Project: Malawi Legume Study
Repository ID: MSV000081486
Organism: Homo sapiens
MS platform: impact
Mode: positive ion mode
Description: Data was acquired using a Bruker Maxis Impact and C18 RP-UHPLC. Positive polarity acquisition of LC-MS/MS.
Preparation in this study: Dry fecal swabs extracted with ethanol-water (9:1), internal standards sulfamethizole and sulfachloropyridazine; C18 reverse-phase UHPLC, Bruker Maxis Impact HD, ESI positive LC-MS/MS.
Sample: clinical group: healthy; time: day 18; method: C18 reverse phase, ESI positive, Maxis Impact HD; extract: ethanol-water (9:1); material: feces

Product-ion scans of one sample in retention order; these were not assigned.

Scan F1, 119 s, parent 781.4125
- 60-100%: 781.408
- 25-60%: 187.105
- 5-25%: 159.057	169.095	171.112	204.088	348.880	355.194	540.473	553.297	622.059	725.761	738.172	740.972

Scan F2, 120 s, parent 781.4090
- 60-100%: 781.412
- 5-25%: 138.051	171.114	181.100	187.110	199.104	200.110	201.126	355.207	367.190	486.226	504.182	553.260	610.577

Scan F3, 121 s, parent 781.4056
- 60-100%: 781.409
- 25-60%: 187.105
- 5-25%: 157.046	171.115	181.097	199.108	204.084	355.201	367.203	423.060	496.241	535.286	553.307	622.035

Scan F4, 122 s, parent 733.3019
- 60-100%: 341.148
- 25-60%: 198.090	715.302	733.298
- 5-25%: 171.081	204.087	342.146	389.177	407.185	420.193	420.461	551.219	569.242	716.292

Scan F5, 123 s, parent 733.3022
- 60-100%: 341.152	733.299
- 25-60%: 551.219	622.032
- 5-25%: 263.137	310.986	341.104	353.965	368.145	407.175	559.638	681.707	715.291	716.302

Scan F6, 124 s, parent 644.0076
- 60-100%: 644.011
- 5-25%: 602.024	641.001	641.508
- 0-5%: 199.109	247.937	342.076	395.774	409.911	567.495	603.028	622.028	635.283	642.042

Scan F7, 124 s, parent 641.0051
- 60-100%: 641.001
- 25-60%: 602.020
- 5-25%: 131.077	144.069	167.083	185.092	246.922	382.224	502.575	547.127	553.005	601.947	603.031	639.306

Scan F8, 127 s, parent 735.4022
- 60-100%: 371.192	735.402
- 25-60%: 141.103	266.153	274.136	372.194
- 5-25%: 169.095	169.136	170.094	337.219	551.222	622.040	715.278	733.313

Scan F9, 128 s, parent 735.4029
- 60-100%: 371.193	735.409
- 5-25%: 169.096	266.162	274.145	337.224	365.222	372.196	664.369
- 0-5%: 177.083	363.206	371.111	567.322	665.372

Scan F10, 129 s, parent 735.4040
- 60-100%: 735.405
- 25-60%: 371.193
- 5-25%: 141.102	169.096	266.149	274.140	294.185	365.220
- 0-5%: 170.104	195.113	267.159	275.145	337.201	372.203

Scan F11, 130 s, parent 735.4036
- 60-100%: 735.406
- 25-60%: 371.192
- 5-25%: 141.101	169.098	169.134	266.148	294.185	365.218	372.197	664.369
- 0-5%: 177.089	199.107	274.136	733.306

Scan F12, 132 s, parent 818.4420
- 60-100%: 371.191	818.441
- 25-60%: 155.081	196.089
- 5-25%: 195.115	252.133	274.141	294.184	372.196	391.240	420.256	448.262	545.306	664.360

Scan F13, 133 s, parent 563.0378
- 60-100%: 293.014
- 5-25%: 271.027	292.973	294.017	295.013	311.026	334.039
- 0-5%: 195.045	296.018	312.036	428.713

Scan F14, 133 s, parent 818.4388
- 60-100%: 371.192	818.443
- 5-25%: 127.092	155.079	167.117	204.085	252.128	274.136	294.179	391.237	392.241	420.264	448.261	664.382

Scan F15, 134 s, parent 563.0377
- 60-100%: 293.013
- 5-25%: 294.013	295.015
- 0-5%: 271.032	428.702

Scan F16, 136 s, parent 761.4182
- 60-100%: 761.422
- 25-60%: 314.170
- 5-25%: 155.084	217.114	315.175	349.184	371.199	420.267	448.255	558.952	607.352	608.332	622.034	676.675

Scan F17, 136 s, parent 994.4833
- 60-100%: 994.483
- 25-60%: 314.170	371.193
- 5-25%: 167.115	195.109	199.105	294.181	391.234	531.286	607.346	664.373	665.361	681.315	779.001

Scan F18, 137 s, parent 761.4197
- 60-100%: 761.416
- 25-60%: 140.066	155.080	314.170	448.259
- 5-25%: 127.089	144.066	217.107	235.002	252.136	266.184	420.263	449.261	528.942

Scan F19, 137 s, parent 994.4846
- 60-100%: 994.477
- 25-60%: 314.169	371.189	622.029
- 5-25%: 195.114	196.042	204.094	217.097	270.110	294.188	511.222	607.338	664.357	666.792

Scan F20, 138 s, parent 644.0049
- 60-100%: 644.013
- 5-25%: 602.022	641.000
- 0-5%: 167.014	281.119	411.092	434.938	460.005	510.557	582.022	582.074	605.262	641.242	641.520

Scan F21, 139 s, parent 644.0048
- 60-100%: 644.012
- 25-60%: 602.022	641.005
- 5-25%: 204.083	230.953	316.939	366.839	526.142	582.029	599.534	641.506
- 0-5%: 309.951	346.956	551.186

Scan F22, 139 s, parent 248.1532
- 60-100%: 225.091
- 25-60%: 155.114	226.097	229.200	248.153
- 5-25%: 84.080	112.111	119.047	131.049	147.042	178.078	211.073	227.153	234.153

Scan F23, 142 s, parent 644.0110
- 60-100%: 644.012
- 25-60%: 641.003
- 5-25%: 413.244	602.024	641.348	641.510
- 0-5%: 138.041	268.933	277.085	291.997	307.992	361.123	427.219	642.010

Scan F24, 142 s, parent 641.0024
- 60-100%: 641.009
- 25-60%: 602.021
- 5-25%: 277.056	372.905	393.127	416.140	436.140	445.161	562.013	585.936	603.016	603.061	617.957	622.037

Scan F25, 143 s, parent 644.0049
- 60-100%: 644.013
- 25-60%: 641.007
- 5-25%: 419.011	456.001	602.017	641.992
- 0-5%: 141.008	169.063	191.961	316.188	353.187	446.420	562.008	586.251

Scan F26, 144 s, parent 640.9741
- 60-100%: 602.025
- 5-25%: 131.959	215.140	218.121	460.431	469.218	518.016	540.870	552.172	558.216	575.630	597.924	601.969	622.022

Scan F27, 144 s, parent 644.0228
- 60-100%: 602.022	640.998
- 25-60%: 641.494
- 5-25%: 123.996	132.063	213.138	332.176	429.119	562.007	587.962	604.016	637.974	641.813	642.003

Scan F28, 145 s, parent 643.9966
- 60-100%: 641.003
- 25-60%: 602.015
- 5-25%: 104.043	121.108	126.056	212.925	289.949	406.697	601.971	603.043	622.037	640.944	641.480	641.989

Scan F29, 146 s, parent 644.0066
- 60-100%: 644.012
- 25-60%: 641.004
- 5-25%: 445.265	602.021	641.512
- 0-5%: 138.050	213.121	245.031	337.059	393.969	420.974	431.060	582.015	603.018

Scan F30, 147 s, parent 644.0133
- 60-100%: 644.013
- 25-60%: 641.007
- 5-25%: 158.978	272.096	331.946	351.140	582.019	602.024	640.911	641.440
- 0-5%: 125.980	372.973	391.102	637.960

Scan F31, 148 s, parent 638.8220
- 60-100%: 602.023
- 25-60%: 581.299
- 5-25%: 116.060	329.008	384.718	476.051	517.974	562.010	597.995	601.909	604.038	622.016	622.047	629.568

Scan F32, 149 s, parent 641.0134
- 60-100%: 641.005
- 25-60%: 602.036
- 5-25%: 294.846	331.956	366.113	434.980	435.984	533.160	538.013	543.522	574.970	591.084	603.020	609.461

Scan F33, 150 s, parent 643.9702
- 60-100%: 602.031	641.000
- 25-60%: 213.124	456.001	641.505
- 5-25%: 75.042	91.033	168.069	371.960	428.195	471.393	518.024	519.022	520.012

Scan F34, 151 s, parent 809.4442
- 60-100%: 809.439
- 25-60%: 215.139	367.197	644.017
- 5-25%: 172.117	199.105	383.233	430.014	504.029	581.480	592.168	664.854	714.054	720.009

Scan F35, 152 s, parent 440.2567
- 60-100%: 206.119	294.217
- 25-60%: 277.196	295.215	357.235
- 5-25%: 147.047	201.136	205.131	250.057	250.079	268.011	282.020	342.111	419.684

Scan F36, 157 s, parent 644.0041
- 60-100%: 644.007
- 5-25%: 214.129	509.703	602.031	641.007	641.239	641.506
- 0-5%: 332.034	415.983	479.986	498.949	562.020	582.017	587.303

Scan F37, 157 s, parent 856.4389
- 60-100%: 371.193
- 5-25%: 126.052	266.156	274.137	294.186	300.029	303.934	372.215	418.783	503.685	540.127	574.759	622.039	683.307

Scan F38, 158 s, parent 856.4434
- 60-100%: 371.193
- 25-60%: 372.207
- 5-25%: 171.113	253.934	274.134	365.219	454.163	514.990	563.551	622.019	655.300	664.369	665.381	683.296

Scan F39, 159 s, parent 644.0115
- 60-100%: 644.011
- 25-60%: 641.001
- 5-25%: 602.025	641.504
- 0-5%: 186.077	413.100	429.159	455.990	464.134	520.517	562.930	582.013	640.947	642.505

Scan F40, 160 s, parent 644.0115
- 60-100%: 644.012
- 5-25%: 602.020	641.005	641.506
- 0-5%: 113.129	213.125	329.196	396.024	603.026	604.025	637.984	639.362	640.328	640.918

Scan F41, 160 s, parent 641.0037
- 60-100%: 602.023
- 25-60%: 603.022	641.002
- 5-25%: 170.073	224.049	288.933	318.991	327.943	355.957	461.170	502.576	515.709	518.008	582.012

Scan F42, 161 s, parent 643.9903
- 60-100%: 602.028	641.008
- 25-60%: 213.124	622.037	641.509
- 5-25%: 132.980	329.147	371.975	475.998	546.854	551.093	598.104	611.907	616.209

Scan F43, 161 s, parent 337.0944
- 60-100%: 176.106
- 25-60%: 86.094	178.966	181.097	211.092	223.019	225.116	231.055	263.130	294.943	296.246	305.998	313.206	315.147

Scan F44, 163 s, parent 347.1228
- 60-100%: 347.123
- 5-25%: 114.035	170.001	171.000	191.029	197.086	226.109	241.099	268.099	301.121	309.184	312.814	331.148	340.999

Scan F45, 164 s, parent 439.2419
- 60-100%: 147.044	204.100
- 25-60%: 292.202	439.245
- 5-25%: 119.050	129.101	148.046	201.052	205.105	206.116	275.171	277.192	294.223	298.111

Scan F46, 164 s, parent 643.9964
- 60-100%: 602.025	641.001
- 25-60%: 641.216	641.513
- 5-25%: 144.108	173.136	179.037	353.949	354.976	372.984	425.004	503.128	508.439	578.967

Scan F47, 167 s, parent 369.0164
- 60-100%: 107.084	109.106	245.937	259.117	269.936	331.952	348.002
- 25-60%: 117.058	176.112	233.060	253.167	270.156	317.997	344.069

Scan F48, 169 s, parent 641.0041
- 60-100%: 602.025	640.999
- 5-25%: 211.150	254.924	342.195	439.054	465.097	518.004	542.001	582.016	622.038	628.823	638.239	639.469

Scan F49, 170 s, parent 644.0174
- 60-100%: 644.010
- 25-60%: 641.003
- 5-25%: 536.259	602.029	638.977	642.378
- 0-5%: 204.082	399.226	486.233	518.013	569.601	576.422	617.974	641.492

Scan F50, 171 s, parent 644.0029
- 60-100%: 641.010	644.008
- 25-60%: 602.022
- 5-25%: 204.087	252.925	256.940	311.916	401.055	403.116	501.993	579.083	582.028	603.028	641.511

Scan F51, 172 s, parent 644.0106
- 60-100%: 644.013
- 25-60%: 641.001
- 5-25%: 602.028	641.505	642.022
- 0-5%: 246.927	267.941	292.122	470.955	525.105	541.015	603.029	637.957	641.259

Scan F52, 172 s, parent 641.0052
- 60-100%: 602.024	641.004
- 5-25%: 139.054	177.058	204.090	266.150	375.073	498.001	540.019	569.719	582.009	594.224	622.029	637.984

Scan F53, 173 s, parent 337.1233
- 60-100%: 130.052	131.076	175.112	177.108	233.059	277.181	301.166	305.190	312.934	331.204
- 25-60%: 137.081	164.070	276.031	335.221

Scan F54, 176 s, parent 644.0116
- 60-100%: 644.013
- 25-60%: 640.999
- 5-25%: 247.930	341.069	602.019	622.025	641.507
- 0-5%: 194.119	329.061	373.232	392.097	394.034	605.215	642.000

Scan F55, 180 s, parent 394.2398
- 60-100%: 271.121	272.126
- 25-60%: 226.121	348.999
- 5-25%: 84.079	120.085	151.041	184.114	211.100	212.110	229.155	309.952	360.016	369.016

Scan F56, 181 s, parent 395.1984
- 60-100%: 271.122	395.201
- 25-60%: 272.124
- 5-25%: 120.082	200.098	212.107	226.116	227.124	250.960	263.132	289.200	385.674	393.107	393.184

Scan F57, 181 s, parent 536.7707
- 60-100%: 527.766	528.265
- 25-60%: 528.771
- 5-25%: 85.064	128.086	163.059	163.146	305.125	341.120	465.935	487.376	528.811	529.272	529.754

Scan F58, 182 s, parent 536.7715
- 60-100%: 527.770	528.267
- 5-25%: 91.040	133.026	178.128	194.087	203.122	327.672	330.911	333.998	431.888	510.038	526.758	528.773

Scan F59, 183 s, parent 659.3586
- 60-100%: 659.356
- 5-25%: 143.086	175.067	228.095	229.152	333.138	526.038	536.802	563.177	602.024	641.009	650.379	650.539	656.250

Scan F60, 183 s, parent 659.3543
- 60-100%: 659.362
- 5-25%: 226.151	228.098	229.152	246.110	259.081	268.132	366.149	493.784	602.019	610.374	641.004	644.134	650.008

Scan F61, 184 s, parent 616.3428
- 60-100%: 212.916	243.939	246.921	331.952	475.995	540.007
- 25-60%: 227.927	245.937	247.931	248.920	267.941	285.951	287.948	413.978

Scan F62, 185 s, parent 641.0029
- 60-100%: 641.002
- 25-60%: 602.021
- 5-25%: 169.030	190.956	229.923	377.140	446.021	540.001	562.008	582.021	596.892	603.021	636.286	638.813

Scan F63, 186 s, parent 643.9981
- 60-100%: 602.016	641.010
- 25-60%: 455.980	641.499	642.005
- 5-25%: 75.043	86.092	157.130	193.149	316.135	537.184	561.999	580.497	593.591

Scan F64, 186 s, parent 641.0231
- 60-100%: 602.024
- 5-25%: 202.030	332.104	396.828	397.742	437.888	439.790	483.153	517.626	529.048	582.015	603.032	615.304	620.343

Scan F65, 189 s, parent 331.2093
- 60-100%: 331.212
- 5-25%: 105.030	124.030	142.123	149.058	165.090	167.106	223.151	224.040	247.089	265.132	272.174	278.068	329.195

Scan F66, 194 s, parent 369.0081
- 60-100%: 120.975	165.002	229.922	296.936	349.003	351.006	364.970
- 25-60%: 213.095	221.087	222.966	252.122	307.148	338.974	357.074

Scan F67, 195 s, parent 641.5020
- 60-100%: 215.140	602.022	636.797	641.497
- 25-60%: 247.930	358.005	408.136	417.460	453.084	496.016	518.006	622.036	637.980	639.798

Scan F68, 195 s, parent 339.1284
- 60-100%: 337.105
- 5-25%: 140.067	167.113	194.118	201.107	217.069	243.046	248.958	259.055	274.997	280.100	308.888	310.931	318.092

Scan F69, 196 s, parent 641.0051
- 60-100%: 602.020	640.998
- 5-25%: 132.083	159.014	329.005	349.961	372.075	373.975	455.984	487.555	538.651	603.041	620.159	637.975

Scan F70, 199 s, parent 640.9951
- 60-100%: 641.004
- 25-60%: 602.017	602.039
- 5-25%: 144.072	245.937	280.157	290.921	291.130	397.089	518.012	548.228	561.995	638.033	638.798

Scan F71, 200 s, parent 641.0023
- 60-100%: 602.032	641.006
- 5-25%: 177.055	268.986	282.932	286.134	352.889	393.980	477.994	526.477	582.018	583.718	595.954	601.979

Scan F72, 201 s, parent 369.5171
- 60-100%: 246.921	247.932	348.995
- 25-60%: 167.948	309.070	312.374	313.947	328.728	337.414	338.968	344.992	352.874	359.010	360.020

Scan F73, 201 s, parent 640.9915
- 60-100%: 602.016
- 25-60%: 484.235	538.014	622.026
- 5-25%: 75.048	129.105	152.934	189.024	228.908	328.956	331.203	442.838	457.269	532.014

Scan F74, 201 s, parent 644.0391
- 60-100%: 602.014	641.005
- 25-60%: 603.017	641.508
- 5-25%: 236.088	366.017	451.435	478.989	518.008	604.043	638.029	640.908	642.006	642.461

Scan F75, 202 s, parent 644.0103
- 60-100%: 644.010
- 25-60%: 640.998
- 5-25%: 247.907	248.992	550.144	572.227	602.011	623.326	641.516
- 0-5%: 127.034	195.114	341.043	565.222	582.017

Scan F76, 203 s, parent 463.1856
- 60-100%: 463.179
- 5-25%: 124.074	136.012	182.108	246.144	260.941	285.167	312.194	379.243	408.992	446.210	448.185	453.201	460.316

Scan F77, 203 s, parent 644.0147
- 60-100%: 644.012
- 5-25%: 517.999	582.017	602.018	603.036	622.031	640.998
- 0-5%: 105.029	209.034	309.961	343.171	548.045	560.089	611.198

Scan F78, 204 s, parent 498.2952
- 60-100%: 339.168
- 25-60%: 101.073	160.135	271.167
- 5-25%: 84.044	197.131	270.176	288.187	340.170	407.240	424.254	452.249	481.271	498.294

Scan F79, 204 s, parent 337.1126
- 60-100%: 292.919	331.223
- 25-60%: 151.101	153.035	172.947	207.067	267.053	272.109	273.137	278.904	286.906	290.028	314.227
- 5-25%: 161.016

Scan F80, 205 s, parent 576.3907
- 60-100%: 576.395
- 5-25%: 171.125	208.063	213.112	216.108	222.118	253.195	261.093	269.100	271.112	459.427	532.306	558.372	559.395

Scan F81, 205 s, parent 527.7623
- 60-100%: 527.762
- 5-25%: 163.052	217.066	296.112	323.083	337.156	432.450	445.725	480.726	503.122	506.608	519.255	525.229	525.888

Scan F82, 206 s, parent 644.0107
- 60-100%: 644.011
- 5-25%: 602.018	641.006	641.515
- 0-5%: 435.976	447.020	448.424	511.234	548.093	582.017	603.019	617.967	634.053	641.959

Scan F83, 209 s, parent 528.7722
- 60-100%: 528.773
- 0-5%: 133.052	151.978	161.132	163.059	165.133	197.008	355.091	400.823	416.356	457.215	457.710	479.132	519.774

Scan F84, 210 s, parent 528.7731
- 60-100%: 528.773
- 5-25%: 457.204	519.770	520.271
- 0-5%: 124.115	152.113	255.218	365.996	416.345	432.053	437.996	457.714	485.299	492.748

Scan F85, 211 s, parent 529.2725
- 60-100%: 529.273
- 5-25%: 147.117	331.180	452.550	485.027	496.279	505.235	526.269
- 0-5%: 406.282	408.951	439.469	475.268	481.995	526.680

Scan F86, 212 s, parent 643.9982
- 60-100%: 641.001
- 25-60%: 602.024
- 5-25%: 89.102	125.991	204.968	253.069	321.237	336.225	358.050	464.131	484.315	576.282	641.070	642.002

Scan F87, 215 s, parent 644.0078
- 60-100%: 644.008
- 5-25%: 279.977	582.017	602.021	603.022	641.006	641.499	642.018
- 0-5%: 228.060	254.932	393.969	520.009	641.552	642.353

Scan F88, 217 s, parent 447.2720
- 60-100%: 447.275
- 5-25%: 142.995	144.995	174.030	240.020	241.032	315.151	322.090	333.146	345.183	361.290	383.150	400.986	428.136

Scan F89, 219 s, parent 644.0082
- 60-100%: 644.010
- 5-25%: 270.918	602.016	641.006	641.519
- 0-5%: 183.009	316.984	374.907	447.270	455.983	462.797	588.171	603.023	642.011

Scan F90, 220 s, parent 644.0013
- 60-100%: 602.026	641.003
- 25-60%: 361.108	379.298	641.230
- 5-25%: 187.073	267.172	290.105	335.681	376.884	450.152	473.051	612.359	615.261

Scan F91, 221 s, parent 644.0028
- 60-100%: 602.023	641.004
- 25-60%: 411.201	582.011	641.441
- 5-25%: 130.056	248.986	334.708	346.076	414.066	444.143	477.987	517.997	641.507
